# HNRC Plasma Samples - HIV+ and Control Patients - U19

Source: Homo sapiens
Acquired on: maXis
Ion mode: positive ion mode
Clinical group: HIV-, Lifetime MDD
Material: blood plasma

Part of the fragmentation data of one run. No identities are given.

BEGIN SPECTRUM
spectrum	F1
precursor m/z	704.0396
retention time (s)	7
      m/z        RA
===================
  86.0979       6.6
 602.0226       8.7
 622.0273       7.4
 644.0109     100.0
 645.0140      19.6
 685.9908       4.3
END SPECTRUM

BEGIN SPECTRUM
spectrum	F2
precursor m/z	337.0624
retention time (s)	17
      m/z        RA
===================
 132.0029      59.5
 138.0519      21.6
 146.0183      30.9
 175.0471      32.1
 178.0078      34.0
 203.0777      24.0
 204.0256      68.9
 221.0494      13.1
 233.0527      29.7
 235.0671      15.5
 261.0494      15.9
 279.0563      66.6
 289.0619      12.5
 337.0619     100.0
END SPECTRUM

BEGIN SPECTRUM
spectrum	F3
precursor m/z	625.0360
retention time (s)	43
      m/z        RA
===================
 331.9549       1.4
 393.9706       2.6
 413.9771       1.7
 415.9732       1.4
 455.9877       2.2
 475.9943       2.7
 477.9896       4.6
 540.0065      11.6
 541.0104       1.6
 558.0178       3.6
 622.0286     100.0
 623.0317      18.4
END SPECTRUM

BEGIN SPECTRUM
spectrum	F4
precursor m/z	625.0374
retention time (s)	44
      m/z        RA
===================
 331.9547       1.3
 393.9711       2.5
 413.9789       1.5
 415.9734       1.6
 455.9885       2.1
 475.9946       2.6
 477.9898       4.3
 540.0068      11.2
 541.0098       1.8
 558.0172       3.8
 622.0287     100.0
 623.0319      19.7
END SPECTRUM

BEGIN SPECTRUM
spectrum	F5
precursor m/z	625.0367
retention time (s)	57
      m/z        RA
===================
 331.9548       1.5
 351.9597       1.2
 393.9704       2.9
 413.9798       1.6
 415.9733       1.5
 455.9880       2.4
 475.9946       3.0
 477.9898       5.1
 540.0067      12.1
 541.0105       1.7
 558.0178       4.1
 622.0290     100.0
 623.0324      18.8
END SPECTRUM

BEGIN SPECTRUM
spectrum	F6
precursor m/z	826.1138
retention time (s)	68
      m/z        RA
===================
 188.0709      37.3
 189.0724       4.4
 205.0984      12.3
 209.0750       1.3
 621.9304       1.4
 622.0280     100.0
 623.0330      12.4
 644.0019       1.7
 747.0286       1.5
END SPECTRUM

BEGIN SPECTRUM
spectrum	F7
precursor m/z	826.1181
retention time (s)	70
      m/z        RA
===================
 188.0710      33.4
 189.0721       2.6
 205.0973      15.8
 206.0999       1.3
 209.0761       1.4
 539.9994       2.3
 621.9533       3.0
 622.0289     100.0
 623.0327      16.8
 624.0317       1.7
 644.0320       1.2
END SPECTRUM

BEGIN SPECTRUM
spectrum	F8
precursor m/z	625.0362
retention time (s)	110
      m/z        RA
===================
 331.9549       1.6
 351.9604       1.0
 393.9717       2.8
 413.9778       1.8
 415.9734       1.8
 455.9870       2.1
 475.9937       2.5
 477.9899       4.3
 540.0061      12.7
 541.0087       1.8
 558.0168       3.8
 622.0289     100.0
 623.0313      19.6
END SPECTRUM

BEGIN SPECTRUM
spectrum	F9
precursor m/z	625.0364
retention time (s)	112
      m/z        RA
===================
 331.9543       1.5
 351.9600       1.1
 393.9723       2.7
 413.9777       1.6
 415.9738       1.4
 455.9878       2.5
 475.9964       2.4
 477.9896       5.1
 540.0060      12.0
 541.0106       1.5
 558.0172       4.2
 622.0292     100.0
 623.0320      19.2
END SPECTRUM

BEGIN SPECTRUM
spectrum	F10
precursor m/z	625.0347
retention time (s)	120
      m/z        RA
===================
 331.9547       1.6
 351.9615       1.2
 393.9702       2.6
 413.9771       1.8
 415.9727       1.4
 455.9883       2.0
 475.9939       2.6
 477.9901       4.7
 540.0069      12.1
 541.0108       1.7
 558.0183       3.7
 622.0290     100.0
 623.0316      19.2
END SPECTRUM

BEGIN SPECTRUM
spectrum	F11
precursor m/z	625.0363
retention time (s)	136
      m/z        RA
===================
 331.9547       1.5
 393.9724       2.3
 413.9782       1.9
 415.9732       1.7
 455.9879       2.5
 475.9943       2.6
 477.9898       4.6
 540.0059      11.3
 541.0090       1.5
 558.0171       3.9
 622.0291     100.0
 623.0321      18.7
END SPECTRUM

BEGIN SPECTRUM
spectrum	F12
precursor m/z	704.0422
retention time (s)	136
      m/z        RA
===================
  86.0952       7.1
 582.0201       5.3
 602.0201      13.2
 644.0123     100.0
 645.0046       7.7
END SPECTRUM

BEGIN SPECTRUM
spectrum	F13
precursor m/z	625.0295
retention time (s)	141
      m/z        RA
===================
 331.9546       1.3
 351.9618       1.0
 393.9711       2.5
 413.9782       1.9
 415.9730       1.7
 455.9887       2.3
 475.9926       2.6
 477.9895       4.3
 540.0068      12.1
 541.0090       1.6
 558.0181       3.8
 622.0289     100.0
 623.0314      19.1
END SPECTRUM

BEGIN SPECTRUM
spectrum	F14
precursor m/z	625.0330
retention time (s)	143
      m/z        RA
===================
 331.9551       1.4
 351.9600       1.1
 393.9706       2.4
 413.9773       1.6
 415.9717       1.6
 455.9894       2.4
 475.9946       2.4
 477.9900       4.1
 540.0064      12.4
 541.0074       1.7
 558.0184       3.5
 622.0286     100.0
 623.0318      19.4
END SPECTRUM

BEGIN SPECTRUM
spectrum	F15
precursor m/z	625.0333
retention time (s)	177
      m/z        RA
===================
 331.9551       1.3
 393.9717       2.8
 413.9771       1.7
 415.9727       1.8
 455.9890       2.8
 475.9936       2.6
 477.9902       4.8
 540.0061      11.7
 541.0107       1.8
 558.0177       3.9
 622.0292     100.0
 623.0319      19.4
END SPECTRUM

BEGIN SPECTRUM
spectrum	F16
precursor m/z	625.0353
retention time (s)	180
      m/z        RA
===================
 331.9550       1.4
 393.9714       2.5
 413.9778       1.9
 415.9718       1.6
 455.9885       2.4
 475.9954       2.6
 477.9903       4.7
 540.0062      12.1
 541.0093       1.7
 558.0182       3.8
 622.0292     100.0
 623.0322      18.9
END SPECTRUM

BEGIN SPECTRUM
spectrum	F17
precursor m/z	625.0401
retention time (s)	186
      m/z        RA
===================
 331.9542       1.3
 351.9613       1.1
 393.9710       2.7
 413.9760       1.3
 415.9730       1.4
 455.9881       2.0
 475.9936       2.6
 477.9904       4.5
 540.0061      11.8
 541.0085       1.3
 558.0165       3.7
 622.0287     100.0
 623.0316      19.3
END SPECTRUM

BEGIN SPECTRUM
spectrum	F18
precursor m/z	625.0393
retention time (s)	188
      m/z        RA
===================
 331.9548       1.3
 393.9716       2.2
 413.9767       1.7
 415.9742       1.4
 455.9884       2.1
 475.9948       2.6
 477.9898       4.4
 540.0069      12.4
 541.0089       2.0
 558.0165       3.9
 622.0288     100.0
 623.0318      18.3
END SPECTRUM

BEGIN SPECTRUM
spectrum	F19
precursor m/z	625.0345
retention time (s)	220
      m/z        RA
===================
 331.9543       1.3
 351.9611       1.2
 393.9720       2.4
 413.9797       1.9
 415.9731       1.7
 455.9875       2.2
 475.9947       2.6
 477.9893       4.3
 540.0063      11.9
 541.0105       1.5
 558.0175       3.6
 622.0287     100.0
 623.0309      19.2
END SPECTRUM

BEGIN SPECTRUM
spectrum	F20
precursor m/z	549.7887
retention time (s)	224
      m/z        RA
===================
 110.0708     100.0
 111.0725      13.2
 159.0929      34.7
 169.0769       9.1
 170.0596       9.1
 175.1194      22.5
 195.0891       9.7
 216.1013       8.2
 271.1740      14.4
 296.1509      32.6
 306.1196      11.4
 324.1437      19.3
 325.1466       8.9
 549.7876      32.5
END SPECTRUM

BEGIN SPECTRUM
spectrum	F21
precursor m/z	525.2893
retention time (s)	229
      m/z        RA
===================
 247.0942       2.5
 525.2884     100.0
END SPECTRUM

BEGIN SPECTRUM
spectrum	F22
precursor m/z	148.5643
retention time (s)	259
      m/z        RA
===================
  77.0398       6.8
  87.0907      10.8
  97.0089       8.6
 105.0317       7.2
 138.0494       6.5
 139.0539     100.0
 140.0569      23.4
END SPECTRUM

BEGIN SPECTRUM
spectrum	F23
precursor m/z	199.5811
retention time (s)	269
      m/z        RA
===================
  70.0630      20.9
 113.1078      60.5
 114.9561      19.0
 124.9988      24.6
 139.0528      51.2
 140.0522      16.1
 156.9624      17.3
 158.9726      25.9
 174.9848      20.7
 176.9791      34.9
 177.0587      20.3
 183.0278     100.0
 184.0328      31.1
 194.9912      34.0
END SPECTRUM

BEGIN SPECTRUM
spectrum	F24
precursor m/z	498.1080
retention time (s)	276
      m/z        RA
===================
 113.0229       4.9
 141.0179      12.5
 145.0645      25.5
 158.9756      38.3
 159.0289       6.1
 159.9815       3.9
 160.9729      19.4
 161.9758       3.7
 196.9917      11.4
 291.0355     100.0
 292.0375      15.5
 293.0319      69.1
 294.0354       9.4
 295.0296       5.9
END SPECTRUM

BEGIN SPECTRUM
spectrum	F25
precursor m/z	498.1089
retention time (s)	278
      m/z        RA
===================
  85.0258       6.5
 107.0480       9.4
 141.0190      17.6
 145.0665      15.0
 158.9759      40.8
 160.9742      22.2
 196.9925       7.0
 291.0348     100.0
 292.0377      19.2
 293.0334      83.3
 294.0351      14.6
 338.9696       5.4
END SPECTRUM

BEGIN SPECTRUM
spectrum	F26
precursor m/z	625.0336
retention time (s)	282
      m/z        RA
===================
 331.9541       1.5
 351.9606       1.1
 393.9710       2.5
 413.9771       1.8
 415.9724       1.6
 455.9864       2.4
 475.9951       2.8
 477.9899       4.5
 540.0064      12.2
 541.0092       1.6
 558.0175       3.9
 622.0280     100.0
 623.0316      19.1
END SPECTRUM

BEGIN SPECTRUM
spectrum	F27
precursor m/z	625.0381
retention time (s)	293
      m/z        RA
===================
 331.9546       1.5
 351.9621       1.4
 393.9708       2.6
 413.9771       2.1
 415.9731       1.5
 455.9879       2.5
 475.9943       2.4
 477.9897       4.1
 540.0063      11.8
 541.0097       1.8
 558.0167       3.9
 622.0291     100.0
 623.0322      18.9
END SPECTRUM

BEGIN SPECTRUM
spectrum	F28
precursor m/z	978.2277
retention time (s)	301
      m/z        RA
===================
 357.2051      39.5
 358.2149       3.8
 644.0104     100.0
 645.0181      10.9
END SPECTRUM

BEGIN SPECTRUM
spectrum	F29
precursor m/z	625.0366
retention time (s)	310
      m/z        RA
===================
 331.9550       1.4
 351.9600       1.1
 393.9716       2.6
 413.9766       1.8
 415.9719       1.8
 455.9889       2.0
 475.9951       2.7
 477.9892       4.6
 540.0062      11.7
 541.0077       1.6
 558.0176       4.0
 622.0288     100.0
 623.0321      20.0
END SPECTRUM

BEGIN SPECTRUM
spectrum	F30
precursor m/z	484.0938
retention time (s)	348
      m/z        RA
===================
 113.0212       4.9
 129.0693      27.8
 141.0209       7.8
 146.0433       5.7
 156.0315       4.3
 158.9763     100.0
 159.9777       8.8
 160.9739      57.2
 161.9780       7.5
 192.0496       3.5
 196.9923       5.6
 275.0399      48.5
 276.0399       8.5
 277.0364      38.2
END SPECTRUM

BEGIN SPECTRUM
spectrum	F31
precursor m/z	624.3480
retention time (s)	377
      m/z        RA
===================
 331.9541       1.5
 351.9627       1.2
 393.9720       2.6
 413.9779       1.8
 415.9728       2.1
 455.9881       2.4
 475.9944       2.3
 477.9903       4.4
 540.0058      12.1
 541.0085       1.6
 558.0173       4.0
 622.0287     100.0
END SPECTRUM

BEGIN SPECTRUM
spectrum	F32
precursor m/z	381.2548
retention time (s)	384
      m/z        RA
===================
  82.0657       7.3
  96.0827       5.4
 262.2540       6.7
 264.2687     100.0
 265.2734      40.5
 266.2731       4.6
 381.2513      11.5
END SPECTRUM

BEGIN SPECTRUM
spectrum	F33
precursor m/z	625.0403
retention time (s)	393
      m/z        RA
===================
 331.9546       1.2
 393.9706       3.0
 413.9786       1.8
 415.9745       1.6
 455.9876       2.4
 475.9945       2.4
 477.9896       4.8
 540.0068      12.5
 541.0109       1.7
 558.0169       3.9
 622.0292     100.0
 623.0310      17.9
END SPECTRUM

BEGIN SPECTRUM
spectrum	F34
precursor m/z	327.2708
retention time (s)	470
      m/z        RA
===================
  77.0025      18.0
  95.0132      13.8
 169.1023      15.9
 184.2054      24.1
 186.2212     100.0
 187.2255      14.4
END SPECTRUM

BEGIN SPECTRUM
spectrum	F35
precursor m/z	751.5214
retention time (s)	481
      m/z        RA
===================
 751.5179     100.0
END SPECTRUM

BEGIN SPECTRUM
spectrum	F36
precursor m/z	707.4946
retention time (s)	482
      m/z        RA
===================
 467.2964       1.7
 707.4926     100.0
END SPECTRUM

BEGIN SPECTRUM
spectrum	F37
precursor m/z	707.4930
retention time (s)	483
      m/z        RA
===================
 437.2010       1.2
 707.4928     100.0
END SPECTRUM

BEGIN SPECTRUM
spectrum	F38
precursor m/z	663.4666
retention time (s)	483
      m/z        RA
===================
 663.3178       1.1
 663.4657     100.0
END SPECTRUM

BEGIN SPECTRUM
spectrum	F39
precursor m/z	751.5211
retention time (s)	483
      m/z        RA
===================
 550.6114       5.2
 751.5162     100.0
END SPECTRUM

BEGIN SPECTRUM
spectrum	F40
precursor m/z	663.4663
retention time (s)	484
      m/z        RA
===================
 622.0253       1.4
 663.4650     100.0
END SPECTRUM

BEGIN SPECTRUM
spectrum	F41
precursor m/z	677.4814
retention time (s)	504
      m/z        RA
===================
 579.2576       1.3
 677.4820     100.0
END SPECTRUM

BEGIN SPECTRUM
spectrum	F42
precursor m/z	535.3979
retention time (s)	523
      m/z        RA
===================
  91.0569       2.3
  97.1009       2.7
 191.0211       2.6
 219.1371       4.6
 337.2255       3.3
 339.2515     100.0
 340.2217       2.4
 340.2548      16.2
 341.2556       4.4
 349.2092       6.1
 421.2290       2.2
 532.3589       2.7
 533.3840       5.9
 535.3946      23.1
END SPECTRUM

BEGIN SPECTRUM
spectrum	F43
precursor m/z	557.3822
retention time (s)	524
      m/z        RA
===================
 141.1257       5.4
 361.1838       5.2
 361.2322     100.0
 362.2380      14.8
 539.3646       5.4
 555.3806       6.5
 557.3760      17.6
END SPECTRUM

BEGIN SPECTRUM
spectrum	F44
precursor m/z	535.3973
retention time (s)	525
      m/z        RA
===================
 121.1016       5.5
 189.1682       3.7
 219.1397      10.6
 219.1698       4.3
 221.1519       3.9
 283.1919       6.2
 339.2525     100.0
 340.2555      13.4
 421.2266       5.3
 501.3952       4.6
 518.4043       4.3
 533.3218       6.5
 533.3851       7.1
 535.3971      18.8
END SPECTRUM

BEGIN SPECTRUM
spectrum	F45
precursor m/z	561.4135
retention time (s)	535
      m/z        RA
===================
 247.1768       3.8
 284.2014       4.1
 337.2344       5.0
 339.2470       6.9
 340.2550       3.8
 559.1311      82.0
 559.3918      14.7
 561.4150     100.0
END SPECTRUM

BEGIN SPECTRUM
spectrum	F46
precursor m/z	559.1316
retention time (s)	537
      m/z        RA
===================
 223.0623       4.2
 224.0624       3.7
 225.0448       6.5
 226.0458       3.9
 267.0015       3.0
 281.1741       4.2
 301.0622       5.3
 339.2536       3.0
 355.0702       3.9
 356.0764       3.3
 357.0694       9.6
 358.0685       4.2
 557.3755       2.9
 559.1312     100.0
END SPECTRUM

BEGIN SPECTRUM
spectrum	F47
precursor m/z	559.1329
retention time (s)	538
      m/z        RA
===================
 223.0630       5.9
 224.0668       8.1
 225.0436       9.9
 226.0436       4.7
 281.1725       5.7
 299.0575       4.3
 301.0595      12.6
 339.2536       5.7
 356.0734       4.9
 357.0664       6.2
 358.0636       7.2
 543.4050       6.5
 557.3801       7.5
 559.1308     100.0
END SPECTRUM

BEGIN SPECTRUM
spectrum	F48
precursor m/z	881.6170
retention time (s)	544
      m/z        RA
===================
 381.3002      10.7
 881.6164     100.0
END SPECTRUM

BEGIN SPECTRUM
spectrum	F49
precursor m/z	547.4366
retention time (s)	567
      m/z        RA
===================
 157.1002      40.2
 259.1310      53.6
 397.3092      45.4
 415.3277      75.8
 545.4136     100.0
END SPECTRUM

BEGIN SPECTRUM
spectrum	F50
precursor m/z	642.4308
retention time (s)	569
      m/z        RA
===================
 153.0046      38.8
 155.0231      35.4
 167.0662      27.4
 171.0148      52.8
 184.8893      30.8
 333.0797      27.8
 391.3108      29.8
 639.4598     100.0
 640.4625      59.2
END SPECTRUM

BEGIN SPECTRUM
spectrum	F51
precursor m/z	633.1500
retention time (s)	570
      m/z        RA
===================
 223.0631       5.3
 224.0636       3.5
 225.0532       2.8
 227.0449       2.8
 283.0480       3.8
 285.0114       4.3
 300.0651       3.0
 301.0586       4.9
 355.0714       7.4
 356.0695       6.1
 357.0690      14.6
 358.0699       4.4
 373.0918       2.9
 633.1508     100.0
END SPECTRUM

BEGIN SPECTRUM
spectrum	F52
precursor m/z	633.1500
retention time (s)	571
      m/z        RA
===================
 223.0645       9.9
 225.0604       5.9
 281.0531       3.4
 285.0118       3.9
 286.0129       3.9
 287.0110       4.8
 299.0637       4.9
 301.0600       6.2
 355.0706       7.0
 356.0719       8.2
 357.0692      17.4
 361.0258       4.3
 373.1038       3.3
 633.1505     100.0
END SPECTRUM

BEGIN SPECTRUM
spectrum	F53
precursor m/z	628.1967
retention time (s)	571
      m/z        RA
===================
 223.0646      53.9
 225.0440      25.2
 266.9996      11.9
 281.0515      11.2
 285.0101      38.8
 299.0627      45.9
 341.0202      10.6
 355.0701     100.0
 356.0711      37.7
 357.0694      24.9
 359.0293      18.8
 360.0285      11.5
 371.1008      25.3
 429.0887      10.6
END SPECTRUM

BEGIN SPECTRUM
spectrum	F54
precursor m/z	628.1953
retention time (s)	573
      m/z        RA
===================
  73.0459      13.2
 223.0651      59.5
 224.0648      14.1
 225.0440      26.0
 267.0007      15.4
 281.0528      15.9
 285.0110      36.2
 299.0625      42.3
 341.0245      11.8
 355.0703     100.0
 356.0724      27.8
 357.0697      21.4
 359.0286      18.1
 371.0997      19.2
END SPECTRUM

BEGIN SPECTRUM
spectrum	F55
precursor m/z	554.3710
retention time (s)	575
      m/z        RA
===================
  89.0566       4.5
 111.0430       3.9
 177.1147       4.4
 184.8910      10.3
 223.0623       7.0
 225.0442       6.8
 245.2287       4.4
 346.7955       3.9
 550.6268       5.9
 551.3486       3.8
 551.6366      34.4
 552.6354      10.5
 554.3735     100.0
END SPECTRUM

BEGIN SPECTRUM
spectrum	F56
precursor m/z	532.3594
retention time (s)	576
      m/z        RA
===================
  81.0713       6.6
 123.0792       6.4
 184.8861       5.2
 530.4097       5.6
 532.3569     100.0
END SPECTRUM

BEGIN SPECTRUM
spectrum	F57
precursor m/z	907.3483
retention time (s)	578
      m/z        RA
===================
 516.2133       0.8
 739.3880       1.1
 808.3286       0.7
 886.3782       1.0
 887.3699       1.2
 888.3835       0.7
 907.3510     100.0
END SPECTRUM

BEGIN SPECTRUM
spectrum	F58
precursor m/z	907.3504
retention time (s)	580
      m/z        RA
===================
  89.0593       5.8
 887.3743       2.9
 907.3472     100.0
END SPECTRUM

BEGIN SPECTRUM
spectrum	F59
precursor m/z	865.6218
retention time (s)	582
      m/z        RA
===================
 140.0657       3.7
 865.6215     100.0
END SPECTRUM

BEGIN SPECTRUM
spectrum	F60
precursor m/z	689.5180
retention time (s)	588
      m/z        RA
===================
 284.8199       4.7
 391.1969       3.6
 687.5170       3.4
 689.5171     100.0
END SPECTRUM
